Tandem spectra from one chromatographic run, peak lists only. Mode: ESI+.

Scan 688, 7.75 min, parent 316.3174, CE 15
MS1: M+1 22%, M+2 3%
316.3144(1000) 106.0861(157) 194.8910(138) 205.0988(138) 246.7583(120) 258.1103(118) 308.0229(111) 101.9259(100) 135.8364(100) 205.2303(96) 133.1626(94) 139.1217(92) 144.9533(83) 241.2245(83)

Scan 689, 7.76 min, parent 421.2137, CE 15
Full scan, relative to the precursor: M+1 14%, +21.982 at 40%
421.2087(1000) 205.0080(935) 167.0842(848) 245.1842(783) 137.9796(670) 388.1829(609) 196.1238(565) 217.0299(563) 121.0649(543) 361.2263(522) 180.9996(518) 344.8025(500) 226.2702(498) 338.3377(478)

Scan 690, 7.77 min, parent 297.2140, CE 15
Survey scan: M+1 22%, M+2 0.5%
199.1100(1000) 156.8912(670) 176.8914(469) 119.0836(449) 190.9962(388) 168.0834(367) 257.1442(367) 263.1509(347) 125.9374(326) 140.9840(326) 244.2552(326) 269.2178(326) 141.0662(306) 286.0987(306)

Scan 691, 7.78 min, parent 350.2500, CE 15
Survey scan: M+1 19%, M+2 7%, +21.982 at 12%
237.1432(1000) 128.0645(912) 116.0958(754) 143.0894(631) 279.0620(562) 100.0183(526) 221.0560(526) 232.8530(456) 148.0809(438) 265.1187(438) 115.0548(386) 251.8900(386) 115.0896(298) 144.0927(298)

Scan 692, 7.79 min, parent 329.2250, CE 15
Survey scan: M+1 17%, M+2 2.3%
329.2287(1000) 148.0387(800) 126.9693(352) 286.2157(352) 167.0733(324) 146.0582(314) 268.2040(286) 128.0575(285) 176.0181(276) 175.0154(267) 235.1666(229) 267.1723(229) 119.0844(209) 256.2479(190)

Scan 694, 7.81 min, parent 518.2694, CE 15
518.2676(1000) 275.9974(867) 489.8342(734) 396.9660(619) 444.6626(584) 451.9183(566) 106.9314(487) 230.1330(433) 435.8530(398) 412.6855(389) 465.3575(372) 318.2062(363) 502.7092(354) 331.8298(345)

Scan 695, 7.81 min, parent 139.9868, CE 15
122.4085(1000) 133.9139(667)

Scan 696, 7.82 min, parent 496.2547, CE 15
496.2556(1000) 184.8897(326) 412.9829(320) 490.7720(272) 437.1869(231) 321.1753(204) 429.2492(204) 232.8064(197) 411.8601(190) 259.2971(184) 319.3069(184) 249.1475(170) 250.9092(163) 259.2394(163)

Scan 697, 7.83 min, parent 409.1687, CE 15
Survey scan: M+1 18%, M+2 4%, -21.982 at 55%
140.9997(1000) 243.2842(816) 161.0924(653) 382.1742(653) 362.7079(571) 345.3141(531) 393.8496(510) 382.2088(449) 355.1025(428) 369.1577(428) 351.0265(408) 234.1555(405) 171.1139(388) 231.0417(388)

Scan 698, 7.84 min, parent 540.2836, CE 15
540.2820(1000) 365.2327(82) 105.0682(75) 365.2630(67) 383.3545(60) 317.9334(59) 409.6794(48) 378.7027(47) 523.2637(47) 360.2017(45) 498.1235(45) 345.2411(44) 297.1060(40) 184.8865(35)

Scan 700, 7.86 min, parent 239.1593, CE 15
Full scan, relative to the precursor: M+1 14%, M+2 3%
213.8509(1000) 155.8747(944) 212.1730(722) 225.1639(667) 130.8424(639) 216.2706(639) 138.8874(611) 191.0984(611) 199.0328(611) 166.1430(583) 207.0732(583) 116.0905(556) 116.9667(528) 173.1165(528)

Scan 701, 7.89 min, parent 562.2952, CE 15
262.0517(1000) 111.0787(882) 375.4413(882) 222.9086(794) 200.8590(765) 404.8131(765) 387.2812(735) 161.1339(706) 252.1356(676) 482.6847(676) 291.0565(559) 547.2369(559) 393.8363(550) 222.8672(529)

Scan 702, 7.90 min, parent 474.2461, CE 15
183.1154(1000) 347.1562(975) 390.0378(950) 251.0199(800) 289.1032(800) 369.1450(675) 280.0851(650) 119.9635(600) 308.0396(575) 200.8609(573) 221.1277(500) 118.0396(475) 362.0911(400) 429.2333(400)

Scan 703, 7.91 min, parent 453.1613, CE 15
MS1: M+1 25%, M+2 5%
204.2576(1000) 417.1508(907) 247.8579(884) 389.2949(721) 142.9371(698) 188.9504(697) 395.1711(628) 351.8221(604) 301.1357(512) 334.9322(488) 279.1861(442) 362.7595(442) 217.8436(419) 159.1120(395)

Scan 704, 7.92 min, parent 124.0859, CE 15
124.0848(1000)

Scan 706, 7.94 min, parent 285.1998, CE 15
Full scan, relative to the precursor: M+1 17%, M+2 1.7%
285.1991(1000) 254.8161(380) 237.2539(273) 119.0848(229) 115.9637(205) 139.9310(205) 174.1649(205) 276.2433(195) 142.0797(190) 129.0659(180) 172.1712(180) 194.7728(180) 251.7597(180) 116.0229(171)

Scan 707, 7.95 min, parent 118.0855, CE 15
106.4903(1000) 118.0818(837)

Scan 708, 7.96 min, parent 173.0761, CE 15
112.0633(1000) 136.0375(852) 142.0734(667) 144.0760(667) 162.8109(629)

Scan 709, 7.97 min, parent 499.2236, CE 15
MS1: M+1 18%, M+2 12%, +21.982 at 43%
441.8054(1000) 219.0611(378) 484.1877(355) 474.8326(344) 343.9679(333) 412.7697(322) 133.0829(300) 323.2204(300) 400.7566(289) 286.8301(256) 382.0763(244) 269.8843(222) 220.9530(211) 324.1867(211)

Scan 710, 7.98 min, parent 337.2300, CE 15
337.2294(1000) 181.1200(539) 257.2354(344) 254.1008(316) 280.1400(214) 133.0618(204) 239.1311(195) 319.2212(195) 278.1227(130)

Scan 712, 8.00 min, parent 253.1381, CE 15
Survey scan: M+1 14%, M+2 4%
131.0868(1000) 150.1674(864) 156.0863(864) 179.0584(818) 124.0903(795) 212.1278(795) 124.0404(705) 191.8516(680) 115.0547(636) 236.8149(614) 247.1479(591) 154.1754(568) 114.0860(545) 129.9527(545)

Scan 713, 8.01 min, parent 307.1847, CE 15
307.1825(1000) 253.1368(684) 181.0986(614) 204.8734(562) 220.0734(544) 164.8793(491) 120.8389(489) 158.1064(386) 267.1631(386) 208.1167(368) 222.9073(281) 162.0885(279) 105.0318(263) 153.0242(263)

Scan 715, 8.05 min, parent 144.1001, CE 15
111.1128(1000) 103.9574(577)

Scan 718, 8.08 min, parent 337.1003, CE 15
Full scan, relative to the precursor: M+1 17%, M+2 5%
288.6830(1000) 294.2597(820) 234.9386(708) 321.9830(629) 308.1613(596) 192.8963(517) 236.8266(494) 271.1921(483) 101.9015(472) 133.0040(461) 180.9393(427) 258.8769(427) 323.1576(427) 157.0960(418)

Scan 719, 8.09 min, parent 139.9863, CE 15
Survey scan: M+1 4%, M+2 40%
132.8350(1000) 133.0572(1000)

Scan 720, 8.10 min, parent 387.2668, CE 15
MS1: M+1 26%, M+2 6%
387.2630(1000) 149.0218(621) 387.2704(351) 269.2449(269) 107.9102(205) 316.3148(173) 161.9911(166) 162.8949(166) 129.0512(160) 373.8507(160) 380.3144(153) 121.0241(147) 343.2218(147) 284.9314(141)

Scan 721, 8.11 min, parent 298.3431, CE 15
184.1110(1000) 131.0867(603) 183.1199(529) 298.3423(471) 241.1024(412) 260.1883(382) 199.1207(368) 149.0581(323) 163.8671(294) 203.1597(294) 253.1742(294) 173.1043(279) 227.1122(279) 246.3000(250)

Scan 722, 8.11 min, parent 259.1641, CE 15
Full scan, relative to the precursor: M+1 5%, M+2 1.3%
176.1544(1000) 228.1085(971) 192.9793(886) 189.0707(800) 139.9745(628) 106.0668(562) 159.0487(486) 201.8616(486) 112.9892(428) 218.2649(428)

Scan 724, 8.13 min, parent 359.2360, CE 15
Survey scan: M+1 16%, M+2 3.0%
359.2360(1000) 155.0609(20) 293.1194(18) 126.9298(14) 339.4110(13) 215.7729(11) 105.0307(11) 184.1941(10) 198.0504(10) 244.1097(10) 145.0242(10) 151.8731(10) 282.7050(10) 292.7079(10)

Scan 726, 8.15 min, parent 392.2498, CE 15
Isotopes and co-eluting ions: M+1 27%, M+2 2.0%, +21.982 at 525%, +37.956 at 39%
121.1034(1000) 371.8823(841) 308.1454(603) 266.8439(571) 349.1690(508) 121.0241(491) 205.0037(460) 117.0137(459) 332.9586(428) 235.1767(413) 213.8382(349) 281.3449(349) 232.0575(302) 252.0564(286)

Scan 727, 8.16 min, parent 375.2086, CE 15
155.0160(1000) 312.1626(745) 303.1329(638) 216.1358(596) 270.9167(553) 157.9628(468) 242.8433(447) 337.0402(447) 261.7566(404) 333.0946(404) 298.8308(383) 341.7981(383) 252.8351(340) 296.8026(340)

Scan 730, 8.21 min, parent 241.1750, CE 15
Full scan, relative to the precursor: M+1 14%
172.2189(1000) 222.0655(904) 232.2117(885) 210.9588(827) 203.1254(808) 147.0609(807) 166.0709(789) 222.7564(720) 129.0834(673) 104.1042(669) 184.1060(654) 103.9314(635) 215.0030(596) 151.9700(580)

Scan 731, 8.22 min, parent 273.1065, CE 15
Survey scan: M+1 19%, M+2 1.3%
130.0742(1000) 170.0471(682) 146.0692(659) 247.1090(585) 180.0771(561) 167.8795(560) 132.0552(532) 133.0719(527) 140.0385(511) 245.9106(463) 159.0807(390) 198.0614(366) 260.9490(366)

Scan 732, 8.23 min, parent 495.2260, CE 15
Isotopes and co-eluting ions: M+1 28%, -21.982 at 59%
495.2258(1000) 327.1498(58) 457.0782(51) 437.3848(45) 360.9532(36) 491.9231(34) 481.1880(30) 184.0704(27) 105.9947(26) 338.8447(25) 159.0028(24) 269.1479(24) 478.3302(24) 305.7854(23)

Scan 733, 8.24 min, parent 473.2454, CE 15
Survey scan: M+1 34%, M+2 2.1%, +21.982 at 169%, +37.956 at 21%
469.0894(1000) 199.0220(839) 276.9194(812) 217.1129(667) 183.9968(625) 255.0621(625) 119.0866(583) 251.1556(562) 465.3064(542) 200.8613(500) 300.2588(479) 439.9298(458) 366.6760(438) 190.9392(417)

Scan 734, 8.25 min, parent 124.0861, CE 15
124.0858(1000)

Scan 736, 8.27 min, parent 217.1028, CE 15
129.0667(1000) 165.9433(812) 175.9909(688) 204.9911(688) 143.9346(667) 198.9883(646) 104.0439(625) 212.1690(604) 155.1115(583) 164.8211(583) 130.0776(542) 131.1427(535) 111.0968(500) 171.0718(500)

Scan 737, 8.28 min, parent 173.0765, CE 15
119.0652(1000) 167.0749(910) 140.9205(880) 159.0889(786) 103.0522(758) 150.8630(698) 147.0901(667) 131.0836(516)

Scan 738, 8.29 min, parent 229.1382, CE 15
229.1386(1000) 148.0868(435) 204.0828(391) 213.1117(348) 197.0787(325) 172.0838(304)

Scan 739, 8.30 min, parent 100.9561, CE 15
100.2900(1000)

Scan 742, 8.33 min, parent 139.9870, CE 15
124.0116(1000) 124.8752(860) 128.0831(790) 104.0719(667) 102.0868(491) 135.9178(474) 115.9326(368) 122.8417(368) 120.0546(328) 109.8866(281) 103.9262(263) 133.8196(263) 114.9412(246)

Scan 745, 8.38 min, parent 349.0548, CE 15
276.0580(1000) 228.1380(970) 309.1172(857) 209.0804(800) 150.9745(743) 180.1039(628) 264.7742(600) 204.0921(514) 311.0734(457) 238.0987(428)

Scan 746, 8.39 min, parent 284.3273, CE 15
284.3294(1000) 244.1320(416) 160.0469(313) 147.0759(259) 180.0013(236) 192.8706(225) 227.1546(214) 185.1305(211) 183.9566(169) 191.0845(169) 203.1304(169) 157.0979(157)

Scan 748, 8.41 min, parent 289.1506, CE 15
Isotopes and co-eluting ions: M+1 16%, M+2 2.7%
213.7720(1000) 263.0818(839) 236.8452(804) 175.8749(732) 112.9292(696) 202.1257(696) 210.9803(661) 144.8981(589) 226.0040(589) 162.9576(589) 281.9866(571) 274.8900(554) 226.0598(536) 253.8290(536)

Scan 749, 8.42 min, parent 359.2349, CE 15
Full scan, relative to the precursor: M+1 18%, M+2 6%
359.2356(1000) 119.0843(825) 278.9792(171) 279.1166(166) 269.8872(137) 144.0603(128) 311.0302(123) 117.0658(114) 238.7981(114) 214.8775(109) 222.9055(104) 164.8070(100) 182.8944(95) 165.0645(90)

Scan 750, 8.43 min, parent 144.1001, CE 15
129.0659(1000) 116.7941(580) 132.0828(406) 135.3318(362)

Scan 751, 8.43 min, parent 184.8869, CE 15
171.1053(1000) 110.5740(800) 178.0156(467)

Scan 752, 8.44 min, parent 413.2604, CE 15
379.2832(1000) 297.2727(997) 299.1631(708) 129.0610(646) 316.1807(625) 413.2625(542) 189.0110(417) 189.1667(417) 186.9088(396) 333.2057(395) 375.3759(375) 297.2796(336) 170.8738(333) 303.2263(333)

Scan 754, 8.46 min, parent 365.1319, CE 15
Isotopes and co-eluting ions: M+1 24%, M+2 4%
365.1335(1000) 199.8888(327) 330.3951(203) 184.8855(174) 257.1371(174) 128.8880(167) 273.9925(156) 326.3490(156) 281.8178(149) 290.9829(149) 192.1988(142) 201.2484(142) 218.7635(134) 312.0687(134)

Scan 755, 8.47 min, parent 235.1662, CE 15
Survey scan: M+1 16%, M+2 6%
174.0662(1000) 173.9969(680) 123.0774(605) 119.0594(579) 181.0702(579) 228.1840(579) 108.0020(500) 152.9374(368)

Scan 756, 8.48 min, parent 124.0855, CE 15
108.3118(1000)

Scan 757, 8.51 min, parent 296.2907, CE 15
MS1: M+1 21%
214.1145(1000) 277.9287(902) 156.8878(610) 121.1003(561) 159.0756(537) 265.1007(537) 192.0891(512) 179.1393(488) 115.9603(439) 140.9593(439) 198.8691(415) 281.1270(366)

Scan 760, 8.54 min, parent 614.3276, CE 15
614.3243(1000) 591.3604(43) 268.0487(40) 478.9416(37) 188.1914(37) 110.8684(35) 405.7526(33) 411.7278(33) 256.9232(32) 611.3126(30) 332.0455(29) 276.2757(29) 391.8423(29) 606.2082(29)

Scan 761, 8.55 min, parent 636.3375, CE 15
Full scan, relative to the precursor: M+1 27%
636.3381(1000) 537.3085(220) 571.8063(155) 622.2502(147) 302.0807(136) 518.5540(115) 284.9056(110) 371.1050(105) 442.9081(97) 579.0427(97) 287.1448(87) 319.0724(87) 375.1910(87) 365.1330(79)

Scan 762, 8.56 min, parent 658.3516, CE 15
658.3509(1000) 365.1335(883) 504.7299(727) 530.6284(675) 416.6716(442) 655.3391(416) 608.0351(390) 443.7794(364) 186.8836(351) 519.9103(325) 633.7186(325) 463.2215(299) 573.3071(299) 376.1976(286)

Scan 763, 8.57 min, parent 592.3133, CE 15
592.3077(1000) 592.3187(784) 163.9420(102) 242.8456(90) 316.9169(83) 528.6456(83) 106.0736(78) 178.1275(75) 458.1785(75) 184.8865(74) 454.7467(68) 357.2293(66) 415.6916(66) 519.2838(61)

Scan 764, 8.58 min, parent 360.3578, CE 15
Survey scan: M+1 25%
184.8859(1000) 105.0316(636) 242.2847(545) 268.3022(530) 318.1167(379) 204.9517(349) 254.9438(349) 163.0718(273) 142.0773(242) 278.9134(227) 317.8380(212)

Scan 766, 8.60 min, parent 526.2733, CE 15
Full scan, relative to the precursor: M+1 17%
526.2726(1000) 517.0549(111) 170.1372(93) 342.2779(93) 245.1772(88) 524.4981(86) 514.7735(81) 303.1295(79) 368.7797(78) 483.7253(78) 389.9900(76) 165.9529(72) 298.3138(71) 391.1603(69)

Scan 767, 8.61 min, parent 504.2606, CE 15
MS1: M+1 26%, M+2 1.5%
504.2589(1000) 504.2670(867) 483.2955(216) 199.0944(134) 252.7611(134) 126.1304(127) 225.0289(127) 348.9500(123) 171.0583(120) 499.4555(113) 209.9356(103) 499.2188(103) 156.0419(99) 387.6887(92)

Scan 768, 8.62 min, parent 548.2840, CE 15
387.2928(1000) 400.2814(729) 482.7852(688) 503.2066(625) 139.0574(604) 216.0832(604) 329.3823(604) 400.1438(583) 414.0242(583) 346.7821(562) 511.2228(562) 504.0278(542) 524.2157(542) 538.3257(521)

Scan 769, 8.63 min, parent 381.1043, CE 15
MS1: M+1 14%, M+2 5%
246.0186(1000) 304.8562(946) 301.7617(811) 269.2058(729) 186.9070(648) 277.0427(648) 338.1585(595) 304.8473(567) 185.8857(541) 148.9576(514) 202.1203(514) 241.0275(514) 272.9356(514) 220.1297(459)

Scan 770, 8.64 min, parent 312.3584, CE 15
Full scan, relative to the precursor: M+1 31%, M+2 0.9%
312.3618(1000) 271.0779(632) 155.0779(502) 299.2408(438) 181.0993(405) 230.1647(324) 197.0475(260) 145.0617(243) 255.2241(243)

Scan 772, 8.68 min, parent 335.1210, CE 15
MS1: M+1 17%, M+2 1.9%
335.1221(1000) 230.1626(85) 130.1660(73) 144.1154(66) 126.0178(53) 130.0917(53) 275.8555(50) 318.2705(50) 212.8522(49) 128.1230(48) 297.8941(48) 187.1683(46) 106.9960(46) 244.7673(43)

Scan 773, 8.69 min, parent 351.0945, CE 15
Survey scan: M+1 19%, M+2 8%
185.0282(1000) 124.0852(755) 167.0672(571) 317.1505(551) 208.9041(510) 266.8474(490) 163.1640(469) 311.8994(408) 315.8831(408) 329.3740(388) 280.0994(367) 291.8780(326) 343.1660(306)

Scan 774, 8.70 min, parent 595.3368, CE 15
595.3375(1000) 551.3170(86) 551.6480(59) 575.6406(48) 551.9685(46) 119.9881(45) 571.1268(39) 519.5129(32) 184.8851(30) 345.7979(29) 206.8204(28) 398.7727(28) 484.8122(28) 387.2024(27)

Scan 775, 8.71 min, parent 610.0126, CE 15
610.0082(1000) 528.7827(339) 566.3349(291) 580.6610(219) 463.2196(203) 424.2731(195) 105.0673(175) 274.7410(167) 593.5346(155) 565.9978(147) 596.9737(143) 470.7119(131) 434.0189(127) 472.1368(127)

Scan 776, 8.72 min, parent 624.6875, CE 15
624.6865(1000) 580.9883(311) 609.1688(287) 605.3177(281) 466.7044(275) 164.9298(263) 422.8879(257) 568.7842(257) 419.2732(220) 524.2332(220) 427.2049(214) 580.6702(214) 267.2048(208) 411.2132(208)

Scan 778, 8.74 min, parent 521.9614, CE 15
521.9624(1000) 459.4219(42) 395.6686(41) 141.0471(40) 260.9372(40) 401.7915(40) 424.8123(40) 446.2860(39) 175.8671(37) 356.1241(35) 321.3793(34) 252.8728(33) 380.0534(33) 356.4012(33)

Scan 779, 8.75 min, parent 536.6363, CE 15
536.6375(1000) 190.0192(75) 415.9079(75) 331.1620(74) 481.9096(63) 512.0258(63) 485.2512(60) 185.1641(56) 393.1781(53) 467.7153(53) 300.7488(51) 458.7085(51) 186.9083(50) 331.1702(49)

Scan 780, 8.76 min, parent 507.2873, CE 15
507.2862(1000) 445.2274(60) 247.9769(43) 282.0958(42) 348.0535(42) 463.7061(42) 397.2222(40) 364.0403(38) 403.2078(33) 290.3617(31) 316.3842(30) 442.8463(30) 229.0977(29) 343.1315(29)

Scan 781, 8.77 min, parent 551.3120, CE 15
551.3101(1000) 455.2716(199) 549.2244(125) 157.9522(114) 437.4087(105) 391.0132(102) 382.3102(99) 410.0340(99) 420.3208(85) 348.7866(82) 271.1484(81) 226.9563(80) 333.8160(80) 473.1202(80)

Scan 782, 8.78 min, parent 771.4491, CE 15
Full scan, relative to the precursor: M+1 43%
771.4455(1000) 705.4095(128) 740.3148(82) 705.9228(58) 146.1055(54) 295.0528(46) 698.2234(46) 489.3624(38) 635.4378(38) 639.3484(38) 443.8836(36) 671.9120(35) 731.3633(35) 588.8933(34)

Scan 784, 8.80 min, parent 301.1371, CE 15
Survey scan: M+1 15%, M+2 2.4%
181.9591(1000) 216.1751(792) 233.7875(764) 103.8544(694) 118.8410(681) 209.0446(681) 191.1568(625) 186.9190(611) 200.1425(597) 231.0591(597) 185.0386(583) 225.0387(569) 274.8277(569) 229.1458(556)

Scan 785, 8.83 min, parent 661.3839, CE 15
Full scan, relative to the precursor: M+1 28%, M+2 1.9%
661.3829(1000) 608.5823(41) 564.5862(31) 410.7339(30) 639.0222(27) 639.3390(24) 650.3030(23) 566.3089(23) 631.5223(23) 645.3109(22) 514.4153(21) 245.8858(19) 406.2020(19) 158.9667(19)

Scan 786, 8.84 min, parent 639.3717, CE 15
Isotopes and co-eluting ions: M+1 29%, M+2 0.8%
639.3705(1000) 590.6613(47) 131.9807(42) 461.7372(36) 518.3029(34) 581.2954(34) 596.8145(27) 427.2179(25) 631.9036(25) 323.1394(22) 271.1500(21) 406.1905(21) 539.2694(20) 575.5230(20)

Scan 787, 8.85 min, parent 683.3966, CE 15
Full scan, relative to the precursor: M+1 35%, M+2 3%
683.3979(1000) 659.8398(42) 544.7656(30) 471.7535(25) 629.8981(25) 464.7064(21) 430.2409(19) 122.0815(19) 141.0471(19) 185.8913(18) 317.7967(18) 531.3608(18) 386.8022(17) 464.8375(16)

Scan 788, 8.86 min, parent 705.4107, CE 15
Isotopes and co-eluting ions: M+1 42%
705.4109(1000) 662.8528(109) 697.5777(78) 470.7807(71) 621.2245(67) 671.8557(67) 310.8328(65) 495.1136(65) 180.9053(62) 373.1136(58) 595.4007(56) 670.3913(56) 260.8623(48) 567.6953(48)

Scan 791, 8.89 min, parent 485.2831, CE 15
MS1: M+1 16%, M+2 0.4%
485.2834(1000) 243.1165(33) 435.2163(22) 375.1939(16) 332.1698(15) 118.9737(14) 183.0947(12) 111.0411(11) 433.8978(11) 288.1498(11) 348.0209(11) 278.2672(10) 376.7952(8) 442.7266(8)

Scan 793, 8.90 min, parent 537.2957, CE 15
205.0594(1000) 497.0358(895) 215.0613(842) 537.3017(763) 236.8754(737) 128.9493(711) 247.2046(711) 529.2761(711) 299.0253(684) 301.1431(684) 343.2213(684) 184.8890(608) 143.0048(606) 341.0461(606)

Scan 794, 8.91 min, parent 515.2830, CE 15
184.8869(1000) 356.7925(634) 428.3253(555) 260.1127(507) 397.9875(491) 139.1294(476) 185.8849(444) 200.8665(428) 337.0185(428) 156.0771(380) 299.1639(380) 259.0050(333) 184.8920(324) 248.9481(317)

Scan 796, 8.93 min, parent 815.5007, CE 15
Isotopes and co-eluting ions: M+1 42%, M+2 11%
815.5009(1000) 729.3892(11)

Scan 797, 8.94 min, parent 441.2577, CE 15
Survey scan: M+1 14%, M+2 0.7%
441.2568(1000) 184.8883(64) 364.3871(62) 369.8058(54) 109.0768(51) 222.9041(51) 199.0891(48) 393.8123(40) 422.2458(38) 420.2242(33) 124.1093(32) 295.7741(32) 171.0573(27) 197.8948(27)

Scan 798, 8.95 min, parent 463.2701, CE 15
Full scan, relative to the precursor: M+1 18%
463.2697(1000) 304.8527(250) 354.8558(183) 344.8105(177) 158.1042(171) 289.0398(171) 271.1450(152) 254.8919(146) 203.0688(140) 227.1914(140) 332.1689(134) 340.8041(134) 434.8133(134) 298.2366(122)

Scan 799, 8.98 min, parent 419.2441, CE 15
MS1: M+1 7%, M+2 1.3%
155.0815(1000) 321.1393(825) 221.1122(700) 329.1887(700) 203.0435(675) 327.1380(600) 241.1024(425) 246.1444(400) 282.8665(400) 158.0931(375) 184.8874(375) 372.2214(375) 154.9699(350) 346.1797(350)

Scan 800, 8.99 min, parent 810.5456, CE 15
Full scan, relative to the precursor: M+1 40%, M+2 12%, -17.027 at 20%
810.5436(1000) 472.7988(896) 133.0845(611) 727.4528(507) 743.4357(494) 767.9584(481) 107.1053(468) 229.1949(429) 283.2725(429) 678.2924(416) 147.0791(403) 420.7206(390) 135.0025(377) 304.9483(377)

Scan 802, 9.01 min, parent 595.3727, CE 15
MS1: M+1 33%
595.3748(1000) 509.2652(38) 259.1122(8) 155.0680(7) 331.1647(7) 271.1513(6) 546.1388(6) 128.9121(5)

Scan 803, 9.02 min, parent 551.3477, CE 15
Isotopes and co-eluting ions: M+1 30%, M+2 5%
551.3483(1000) 465.2390(37) 215.0861(11) 199.0957(10) 303.1348(9) 199.0907(8) 243.1165(8) 466.2383(7) 139.0723(6) 137.9012(6) 287.1410(5) 425.2121(5)

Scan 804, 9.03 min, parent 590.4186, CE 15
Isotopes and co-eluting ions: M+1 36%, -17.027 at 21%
590.4185(1000) 425.8025(788) 289.2513(776) 535.7839(706) 218.8190(670) 314.0973(482) 521.0071(482) 530.3771(482) 401.4213(459) 454.1421(400) 573.3864(400) 456.2449(376) 294.8394(341) 411.1864(341)

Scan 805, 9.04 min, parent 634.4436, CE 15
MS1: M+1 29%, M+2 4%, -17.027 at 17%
600.3151(1000) 622.8439(615) 578.3112(590) 358.7636(551) 578.8103(385) 600.8159(372) 415.1969(359) 600.8270(359) 338.9431(346) 409.8772(333) 135.0813(321) 562.0602(321) 209.0474(308) 444.7685(295)

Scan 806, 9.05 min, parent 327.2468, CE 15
327.2485(1000) 115.0924(1000) 152.0536(621) 148.9250(535) 244.8874(500) 147.0336(448) 174.0836(448) 121.0256(431) 178.0746(431) 160.0522(396) 165.0706(396) 239.1146(345) 288.1506(328) 218.9964(293)

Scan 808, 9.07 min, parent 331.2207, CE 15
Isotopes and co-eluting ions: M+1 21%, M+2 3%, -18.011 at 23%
331.2217(1000) 218.9467(638) 124.0847(550) 311.1434(528) 303.7928(506) 260.1038(484) 121.0629(473) 306.0714(473) 119.9610(440) 249.0524(440) 291.3484(440) 136.0951(418) 126.0885(407) 181.0320(407)

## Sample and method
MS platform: Waters SYNAPT G2-S
